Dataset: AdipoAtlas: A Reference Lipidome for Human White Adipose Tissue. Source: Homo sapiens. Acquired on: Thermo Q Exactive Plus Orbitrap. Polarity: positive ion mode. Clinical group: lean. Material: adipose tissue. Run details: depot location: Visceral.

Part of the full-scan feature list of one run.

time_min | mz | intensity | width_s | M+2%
6.57 | 763.994 | 5.9e5 | 4 | -
6.57 | 846.560 | 5.7e5 | 8 | -
6.57 | 822.597 | 4.8e5 | 4 | -
6.58 | 212.074 | 2.7e6 | 7 | -
6.58 | 165.077 | 1.7e6 | 3 | -
6.58 | 179.093 | 1.3e6 | 3 | -
6.58 | 152.082 | 8.7e5 | 4 | -
6.58 | 167.093 | 8.0e5 | 4 | -
6.58 | 156.077 | 6.0e5 | 3 | -
6.58 | 181.109 | 5.7e5 | 8 | -
6.58 | 166.098 | 5.2e5 | 6 | -
6.58 | 223.064 | 5.1e5 | 4 | -
6.60 | 412.778 | 1.2e6 | 6 | -
6.60 | 786.571 | 1.1e6 | 6 | -
6.60 | 159.970 | 9.6e5 | 4 | -
6.60 | 786.563 | 9.4e5 | 8 | -
6.60 | 489.315 | 6.7e5 | 4 | -
6.60 | 211.013 | 6.2e5 | 22 | -
6.60 | 799.604 | 5.5e5 | 4 | -
6.60 | 810.091 | 4.9e5 | 4 | -
6.63 | 163.098 | 2.7e6 | 2 | -
6.63 | 165.077 | 7.3e5 | 2 | -
6.64 | 186.996 | 1.0e6 | 3 | -
6.66 | 784.077 | 7.1e5 | 3 | 30
6.67 | 774.602 | 3.3e6 | 4 | -
6.67 | 716.559 | 3.3e6 | 5 | -
6.67 | 796.525 | 2.3e6 | 4 | -
6.67 | 798.541 | 2.2e6 | 4 | 9
6.67 | 184.073 | 2.1e6 | 4 | -
6.67 | 794.566 | 1.8e6 | 2 | -
6.67 | 165.077 | 1.8e6 | 3 | -
6.67 | 181.029 | 1.7e6 | 3 | -
6.67 | 796.582 | 1.3e6 | 3 | -
6.67 | 778.535 | 1.3e6 | 4 | -
6.67 | 496.304 | 1.3e6 | 5 | -
6.67 | 862.555 | 1.0e6 | 4 | -
6.67 | 864.571 | 9.9e5 | 2 | -
6.67 | 792.588 | 8.4e5 | 4 | -
6.67 | 808.020 | 7.9e5 | 2 | -
6.67 | 796.076 | 7.1e5 | 3 | -
6.67 | 738.541 | 6.9e5 | 3 | -
6.67 | 763.492 | 6.0e5 | 4 | -
6.67 | 816.648 | 6.0e5 | 4 | -
6.67 | 812.602 | 5.8e5 | 3 | -
6.67 | 189.640 | 5.6e5 | 4 | -
6.67 | 795.068 | 5.2e5 | 8 | -
6.68 | 783.068 | 7.7e5 | 4 | -
6.68 | 798.637 | 5.7e5 | 4 | -
6.70 | 782.061 | 9.5e5 | 4 | -
6.70 | 158.092 | 8.6e5 | 3 | -
6.70 | 759.609 | 5.5e5 | 5 | -
6.70 | 781.052 | 5.2e5 | 4 | -
6.70 | 223.064 | 5.1e5 | 5 | -
6.70 | 770.569 | 1.6e6 | 5 | -
6.70 | 398.762 | 9.7e5 | 5 | -
6.70 | 399.770 | 7.1e5 | 5 | -
6.70 | 769.559 | 6.6e5 | 4 | -
6.70 | 531.325 | 6.2e5 | 4 | -
6.70 | 778.551 | 5.6e5 | 2 | -
6.72 | 161.082 | 1.5e6 | 3 | -
6.72 | 175.098 | 1.1e6 | 2 | -
6.72 | 177.114 | 6.1e5 | 5 | -
6.72 | 202.109 | 5.3e5 | 4 | -
6.73 | 179.093 | 1.0e6 | 3 | -
6.73 | 152.082 | 8.3e5 | 3 | -
6.73 | 167.093 | 6.0e5 | 2 | -
6.73 | 154.098 | 5.7e5 | 5 | -
6.74 | 184.073 | 2.2e6 | 2 | -
6.74 | 760.548 | 1.2e6 | 3 | -
6.74 | 760.621 | 1.2e6 | 3 | -
6.74 | 758.606 | 1.2e6 | 6 | -
6.74 | 784.570 | 7.4e5 | 3 | -
6.74 | 771.069 | 7.1e5 | 3 | -
6.74 | 704.559 | 5.4e5 | 4 | -
6.75 | 744.555 | 3.3e6 | 5 | -
6.75 | 774.639 | 1.9e6 | 4 | 9
6.75 | 157.975 | 1.9e6 | 5 | -
6.75 | 690.544 | 1.6e6 | 7 | -
6.75 | 544.357 | 5.8e5 | 5 | -
6.75 | 559.033 | 5.0e5 | 2 | -
6.75 | 791.569 | 4.9e5 | 4 | -
6.77 | 748.586 | 3.7e6 | 7 | 12
6.77 | 768.589 | 1.9e6 | 7 | -
6.77 | 767.575 | 9.8e5 | 6 | -
6.77 | 752.521 | 5.1e5 | 7 | -
6.80 | 153.114 | 2.8e6 | 2 | 4
6.80 | 158.093 | 1.3e6 | 2 | -
6.80 | 167.129 | 1.3e6 | 3 | -
6.80 | 165.077 | 7.8e5 | 3 | -
6.80 | 155.129 | 7.5e5 | 3 | -
6.80 | 169.109 | 6.5e5 | 3 | -
6.80 | 734.535 | 6.5e5 | 7 | -
6.80 | 734.604 | 6.4e5 | 3 | -
6.81 | 181.029 | 2.9e6 | 3 | -
6.81 | 151.098 | 2.6e6 | 3 | -
6.81 | 165.114 | 1.5e6 | 3 | -
6.81 | 178.109 | 1.2e6 | 2 | -
6.81 | 192.124 | 1.1e6 | 3 | -
6.81 | 179.129 | 7.7e5 | 2 | -
6.81 | 194.140 | 7.4e5 | 3 | -
